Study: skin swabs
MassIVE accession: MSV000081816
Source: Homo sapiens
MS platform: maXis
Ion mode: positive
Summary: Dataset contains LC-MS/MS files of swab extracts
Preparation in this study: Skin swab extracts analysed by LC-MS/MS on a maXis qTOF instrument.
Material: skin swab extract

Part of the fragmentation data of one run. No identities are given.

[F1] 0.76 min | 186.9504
113.962;19 128.948;24
140.989;23 141.961;45
144.925;16 145.933;50
145.957;28 146.002;15
147.971;15 163.917;15
163.940;83 163.962;19
181.950;100 184.984;15

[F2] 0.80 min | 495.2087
232.084;13 233.089;10
244.089;47 262.092;46
274.093;10 285.112;11
288.078;18 290.092;39
308.094;10 309.114;9
374.146;14 374.175;9
449.217;100 450.222;35

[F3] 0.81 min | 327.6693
188.126;9 207.139;4
214.074;9 225.112;100
225.177;4 244.104;4
262.109;3 285.117;3

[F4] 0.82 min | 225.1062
112.090;24 140.007;16
144.014;28 158.118;33
159.967;25 160.037;31
170.116;56 188.128;100
189.137;30 200.969;15
206.136;25 209.102;36
214.086;33 215.084;31

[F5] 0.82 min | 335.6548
170.121;20 188.127;27
190.014;15 194.024;21
206.144;100 225.114;20
233.110;25 234.098;19
242.046;12 242.074;15
260.055;38 280.109;16
331.122;16 333.137;14

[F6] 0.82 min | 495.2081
169.022;14 214.073;22
228.124;14 229.122;16
242.080;10 244.082;33
262.100;15 272.082;15
286.094;14 290.093;49
308.101;11 331.120;9
374.144;30 449.217;100

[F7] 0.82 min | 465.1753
184.005;44 188.129;68
201.043;45 212.036;49
230.047;52 242.046;71
243.056;50 252.056;43
258.066;82 260.060;69
261.063;70 334.131;100
335.123;61 446.176;54

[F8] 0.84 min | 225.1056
104.070;26 142.023;27
160.034;7 169.019;24
178.041;28 180.033;32
188.129;100 206.135;18

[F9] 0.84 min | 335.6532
103.081;27 157.991;13
205.066;14 206.068;11
206.137;76 212.037;15
230.046;11 240.060;13
241.038;13 242.046;7
260.058;100 262.056;27
308.105;14 317.240;10

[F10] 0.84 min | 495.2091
165.070;12 206.143;10
244.090;21 262.092;13
270.147;10 272.080;11
280.103;9 287.088;17
288.073;15 290.089;53
291.086;28 291.118;10
449.213;100 450.220;24

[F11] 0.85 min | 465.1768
205.024;34 212.036;40
225.117;30 230.043;100
242.044;37 243.137;46
259.051;53 260.052;41
277.063;45 334.115;38
335.134;49 336.136;55
390.127;53 446.171;34

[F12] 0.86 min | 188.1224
113.061;30 124.078;31
143.116;30 170.118;100

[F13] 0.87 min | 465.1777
136.078;44 182.034;44
188.124;60 195.028;81
201.043;42 206.136;60
233.071;54 260.062;96
261.056;100 316.104;46
334.117;47 335.122;82
373.115;48 447.182;64

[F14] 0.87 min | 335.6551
130.167;28 153.993;50
183.025;21 188.131;56
206.140;100 212.035;50
228.107;26 242.045;38
260.061;56 261.060;25
290.092;32 299.091;19
317.110;18 317.189;19

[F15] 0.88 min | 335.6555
89.967;9 129.987;11
170.120;10 188.128;18
206.136;100 207.143;13
212.034;32 230.048;9
231.050;11 233.108;20
240.049;9 242.049;9
260.058;44 290.090;20

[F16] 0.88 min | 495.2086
206.139;12 214.074;23
228.120;18 244.084;56
245.087;11 262.096;42
290.089;80 291.091;10
356.138;10 374.148;49
415.175;13 449.220;100
450.218;23 451.225;13

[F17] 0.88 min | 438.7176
188.128;8 206.137;100
207.139;10 212.038;8
228.119;12 229.125;8
230.043;10 230.128;9
242.046;7 260.059;38
278.072;6 317.111;7
335.124;7 390.119;13

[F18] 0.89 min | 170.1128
124.109;85 143.115;100
160.048;61

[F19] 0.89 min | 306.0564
167.101;33 172.007;25
172.978;26 186.003;44
201.050;28 228.123;25
230.044;100 234.152;26
248.990;23 259.076;28
260.070;34 278.067;22
279.079;24 290.100;26

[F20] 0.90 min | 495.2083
169.014;5 196.060;5
214.078;7 228.117;17
232.085;7 244.086;9
244.183;5 290.087;23
291.078;7 374.149;17
375.149;6 449.217;100
450.227;16 451.224;5

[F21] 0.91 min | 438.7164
188.128;5 206.138;100
206.180;5 207.141;6
212.034;6 228.123;8
230.132;5 234.101;5
242.044;9 260.060;21
278.067;5 335.128;8
390.121;5 436.228;5

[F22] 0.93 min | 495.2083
187.082;7 214.073;7
244.084;25 245.087;12
262.097;17 280.106;11
288.072;11 290.092;36
293.075;9 317.085;9
374.147;17 374.169;20
449.217;100 450.222;30

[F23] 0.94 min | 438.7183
188.127;8 205.064;4
206.139;100 207.140;12
212.036;5 228.120;6
230.128;5 233.101;5
242.043;10 260.058;22
261.067;7 278.068;6
335.125;6 390.118;5

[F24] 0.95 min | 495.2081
169.019;7 214.077;6
228.121;11 244.086;37
262.086;21 276.095;7
290.090;55 291.098;10
308.096;9 329.128;7
374.145;24 375.150;8
449.214;100 450.215;42

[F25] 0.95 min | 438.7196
171.116;6 206.138;100
207.143;13 208.144;10
212.038;9 228.122;4
229.123;8 230.129;6
258.064;5 260.056;22
279.071;5 287.105;5
335.127;14 436.225;5

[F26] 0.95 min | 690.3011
244.084;43 245.087;14
263.102;10 280.057;18
329.140;8 344.137;10
374.147;45 415.179;9
449.216;41 450.217;12
485.196;100 486.198;18
487.191;45 488.195;11

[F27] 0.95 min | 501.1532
188.126;37 228.120;62
258.063;17 260.060;81
278.064;56 296.034;77
298.029;28 335.131;34
337.059;21 390.122;14
447.169;14 453.212;22
465.187;100 466.188;29

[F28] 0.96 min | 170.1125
95.052;100 156.084;29

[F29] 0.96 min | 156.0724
141.053;22 156.076;100

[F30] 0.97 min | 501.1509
188.126;29 212.036;18
228.122;54 260.058;22
296.034;58 296.104;27
297.040;17 298.029;29
335.122;13 390.120;39
465.193;100 465.243;16
466.196;34 467.201;17

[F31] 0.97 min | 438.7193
188.130;10 206.139;100
207.142;15 212.036;14
229.118;9 230.049;8
230.122;9 242.047;14
260.054;24 278.068;5
333.129;5 335.130;14
390.122;7 429.160;5

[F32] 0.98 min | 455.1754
159.059;12 213.066;12
248.105;13 249.060;12
250.051;10 250.107;17
253.076;10 307.124;16
317.099;10 326.135;14
391.028;12 435.224;100
436.227;31 453.204;12

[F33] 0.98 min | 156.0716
100.560;90 101.231;37
110.069;100

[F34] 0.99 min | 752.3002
228.137;8 244.083;19
257.970;9 262.110;12
342.054;100 343.053;27
344.057;11 360.062;11
361.077;9 362.045;8
462.205;9 545.238;9
547.189;71 548.185;33

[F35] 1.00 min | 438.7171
188.126;16 206.138;100
207.141;16 208.144;3
212.038;6 229.127;5
230.046;16 231.123;5
242.051;7 260.061;21
261.063;4 335.123;6
390.117;4 436.224;6

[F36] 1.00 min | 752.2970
156.081;9 214.074;7
244.987;8 302.050;9
340.007;15 342.052;98
347.053;7 360.061;22
512.083;7 528.149;11
545.166;10 547.188;100
548.194;7 549.191;11

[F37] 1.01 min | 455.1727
170.112;12 206.136;44
248.065;13 249.090;15
252.049;16 304.103;18
305.171;21 325.129;13
335.099;20 354.137;14
435.164;12 435.228;100
436.240;15 436.263;13

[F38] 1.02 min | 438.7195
188.129;4 205.063;3
206.140;100 207.144;15
213.033;4 228.118;4
229.125;4 230.126;5
242.048;6 260.056;8
335.126;9 390.123;4

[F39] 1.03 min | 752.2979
168.060;9 228.115;15
244.087;13 257.017;9
324.048;12 342.054;100
343.058;16 344.046;9
360.056;8 383.074;15
547.186;88 548.188;16
549.172;10 713.243;8

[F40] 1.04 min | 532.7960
141.012;6 188.125;30
206.140;12 207.142;8
225.013;8 225.112;88
226.116;16 244.092;9
248.085;7 327.674;100
328.179;50 328.678;20
435.230;9 486.164;7

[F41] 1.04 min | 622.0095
246.975;30 313.244;10
329.949;30 375.947;45
413.986;38 478.023;33
540.021;100 618.579;22
620.323;16

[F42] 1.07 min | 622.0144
224.982;38 228.116;41
267.935;43 290.926;100
331.961;82 332.955;40
336.945;39 373.964;50
415.981;40 416.192;53
475.988;39 477.983;52
521.235;37 618.683;34

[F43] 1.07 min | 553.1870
142.941;11 206.141;11
228.123;100 229.120;7
270.149;7 347.189;8
348.074;9 349.281;10
350.035;9 450.875;7
460.187;8 508.173;7

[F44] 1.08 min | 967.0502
228.124;15 238.962;6
249.073;7 434.263;6
543.971;5 654.542;7
723.011;5 761.238;6
789.984;10 790.991;10
809.021;6 921.832;7
922.006;100 923.015;27

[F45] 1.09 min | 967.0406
228.118;18 433.261;5
436.064;3 462.519;4
523.953;3 565.975;3
677.986;5 701.040;3
789.998;6 790.072;4
922.009;100 922.189;4
923.007;24 924.011;8

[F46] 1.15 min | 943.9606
228.120;100 284.805;54
412.912;54 426.802;42
481.944;34 589.767;34
590.634;29 593.915;25
685.895;48 701.034;22
712.909;26 850.036;49
873.797;28 879.374;51

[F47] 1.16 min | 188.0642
125.989;27 144.077;15
146.060;100 149.021;23
165.979;8 169.024;18

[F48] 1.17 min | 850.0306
115.033;15 228.109;17
319.948;19 391.941;15
412.934;15 487.868;12
546.925;12 564.992;14
570.840;14 606.743;14
750.842;13 808.005;100
808.385;17 809.008;12

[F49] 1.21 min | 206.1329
76.073;4 128.951;4
145.082;3 146.059;11
159.094;4 170.060;7
188.071;100 188.128;11
189.074;7

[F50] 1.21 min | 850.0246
223.934;18 228.115;18
263.120;13 380.955;13
437.035;12 441.996;14
541.953;14 563.223;14
563.974;34 581.078;17
741.610;13 807.999;100
809.006;16 850.035;36

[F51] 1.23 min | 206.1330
76.075;5 146.060;20
170.063;3 170.116;5
188.071;100 188.127;6
189.075;18

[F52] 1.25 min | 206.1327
102.052;4 146.058;11
147.067;5 159.091;6
160.076;4 166.062;4
170.116;6 187.093;4
188.070;100 188.127;12
189.047;4 189.075;19

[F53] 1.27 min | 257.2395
89.058;67 207.032;51
213.919;94 219.204;83
221.116;98 240.244;100

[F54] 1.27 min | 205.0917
76.078;3 113.059;3
145.931;4 146.061;12
159.093;6 170.115;7
188.071;100 189.071;12

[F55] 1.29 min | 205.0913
102.056;4 144.078;4
146.059;11 147.064;3
188.071;100 189.074;13

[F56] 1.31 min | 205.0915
102.053;7 144.081;7
146.059;24 147.060;4
159.088;3 170.058;4
170.118;4 188.072;100
188.116;4 189.077;9

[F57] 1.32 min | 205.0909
144.082;7 146.060;23
170.063;10 188.071;100
189.072;20

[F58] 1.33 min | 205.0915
116.048;4 118.057;4
146.069;6 147.062;3
159.090;6 160.096;3
170.062;4 188.069;100
188.128;10 189.076;20
189.128;4 205.095;12

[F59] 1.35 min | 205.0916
144.082;4 146.059;18
159.091;5 170.059;4
188.071;100 188.132;5
189.071;7

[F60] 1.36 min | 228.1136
80.949;62 116.067;82
118.083;66 135.957;93
186.966;86 191.177;64
210.066;100

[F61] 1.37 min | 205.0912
102.057;3 118.064;6
132.081;6 144.081;9
146.060;19 170.059;3
188.070;100 189.077;9

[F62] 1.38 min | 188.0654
129.049;10 144.079;20
145.085;36 146.062;96
163.942;100 165.113;54
170.068;59 170.092;39
171.060;26

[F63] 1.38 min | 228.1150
84.043;29 116.068;31
141.080;18 210.158;24
211.111;25 228.119;100

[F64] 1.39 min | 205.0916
118.067;5 119.068;4
144.079;4 146.058;22
159.093;4 188.070;100
188.128;3 189.074;13

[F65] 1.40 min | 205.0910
144.079;10 146.060;31
159.092;4 171.064;3
188.072;100 189.072;14

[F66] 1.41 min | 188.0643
118.065;52 143.993;17
144.080;18 146.059;100
146.095;11 172.055;21

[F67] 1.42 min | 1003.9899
339.836;19 384.966;9
492.866;20 552.831;19
622.959;10 758.062;30
802.779;5 856.639;31
928.165;10 943.990;100
944.066;13 945.514;22
946.517;4

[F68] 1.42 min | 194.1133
127.075;100 153.058;70
171.028;30

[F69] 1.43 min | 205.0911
144.081;5 146.059;19
147.061;5 188.071;100
188.124;4 189.073;6

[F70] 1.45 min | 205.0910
76.075;4 132.079;5
146.060;20 147.069;7
159.089;11 170.059;5
174.110;7 188.071;100
188.124;6 189.075;12

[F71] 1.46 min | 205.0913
76.079;8 102.052;10
132.079;13 144.078;13
146.059;37 159.119;12
168.097;6 168.951;6
170.120;16 175.042;9
186.954;5 188.068;100
189.076;13 189.121;8

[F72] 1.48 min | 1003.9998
143.049;11 336.801;6
385.982;8 554.767;5
704.817;13 705.722;7
880.984;5 922.019;14
943.997;100 944.996;21
945.984;25 957.973;12
970.392;5 987.045;10

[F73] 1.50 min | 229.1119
113.148;21 118.086;53
173.144;5 183.116;24
208.007;22 211.107;20
229.115;100

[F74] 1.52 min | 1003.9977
80.947;19 311.186;18
350.903;14 399.796;9
433.826;12 566.912;14
740.596;13 769.637;9
801.121;13 834.658;15
943.990;100 945.008;19
945.983;10 964.859;12

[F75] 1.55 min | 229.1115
85.028;58 86.115;45
97.969;56 111.112;41
116.076;50 117.066;33
118.085;57 127.112;55
163.966;59 175.152;43
183.115;100 184.115;33
211.107;14 213.115;65

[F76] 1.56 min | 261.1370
85.101;74 132.103;100
132.123;49 169.084;48
177.000;38 177.162;32
207.137;50 224.151;80
244.022;9

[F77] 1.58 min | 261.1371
130.046;55 132.099;100
170.091;72 191.183;80
198.000;77 198.074;85
198.112;99 215.139;84
219.939;57 244.123;94

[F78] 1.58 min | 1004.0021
228.121;19 371.089;20
422.942;18 486.015;28
536.905;18 586.180;27
608.937;20 937.062;26
943.983;100 944.952;19
945.029;21 949.453;22
952.022;28 976.655;16

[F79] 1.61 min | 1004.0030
303.157;12 535.663;11
588.682;17 629.820;13
665.029;9 680.722;18
685.992;17 705.645;12
716.999;12 806.535;9
901.383;12 943.993;100
944.978;15 945.999;12

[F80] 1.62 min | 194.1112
95.972;100 133.927;58
147.179;23

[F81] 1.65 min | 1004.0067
257.125;19 488.753;16
606.038;5 729.553;11
755.532;5 810.854;10
859.854;12 943.985;100
944.017;76 944.999;20
953.325;16 956.815;10
985.041;12

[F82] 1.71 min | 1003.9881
611.010;10 725.842;8
766.730;11 836.602;10
900.598;6 923.026;13
933.650;13 943.996;100
945.268;4 946.079;7

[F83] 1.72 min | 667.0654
228.120;7 236.976;8
269.168;8 320.086;7
331.965;12 332.959;9
333.938;8 391.966;7
393.976;13 543.833;7
544.735;8 622.026;100
623.030;20 633.065;8

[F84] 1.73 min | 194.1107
137.018;100 139.046;75
188.988;17

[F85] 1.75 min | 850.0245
228.906;12 360.805;18
460.760;17 501.722;10
502.774;18 543.963;10
563.989;16 583.966;15
658.080;16 675.981;32
698.182;13 777.951;16
807.996;100 809.011;37

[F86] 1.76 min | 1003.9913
348.072;20 478.716;18
559.264;22 595.060;18
731.868;21 888.989;13
929.062;13 943.984;100
944.366;18 944.983;81
945.362;20 946.003;16
946.563;10 949.491;9

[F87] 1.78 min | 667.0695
267.934;7 268.008;11
389.102;7 415.801;6
471.572;7 478.288;7
482.930;6 493.990;7
540.013;10 552.795;12
573.893;6 622.030;100
623.020;18 623.246;12

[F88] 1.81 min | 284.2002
111.086;30 125.098;8
177.104;8 226.103;25
228.135;6 239.152;100
239.182;29 242.217;24
284.199;21

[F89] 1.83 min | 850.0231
175.983;19 228.120;23
338.891;21 411.951;19
451.955;27 554.887;20
589.261;23 594.580;27
675.955;24 770.101;26
784.948;25 808.002;100
847.285;21 850.028;41

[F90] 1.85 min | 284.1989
133.091;37 164.924;21
177.111;26 221.093;20
226.107;16 228.110;9
239.153;100 239.202;17
240.146;29 246.863;10

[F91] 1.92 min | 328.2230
121.076;25 145.049;23
247.116;31 248.115;20
263.872;21 283.176;100
284.184;21 291.976;15
293.224;11 310.181;20
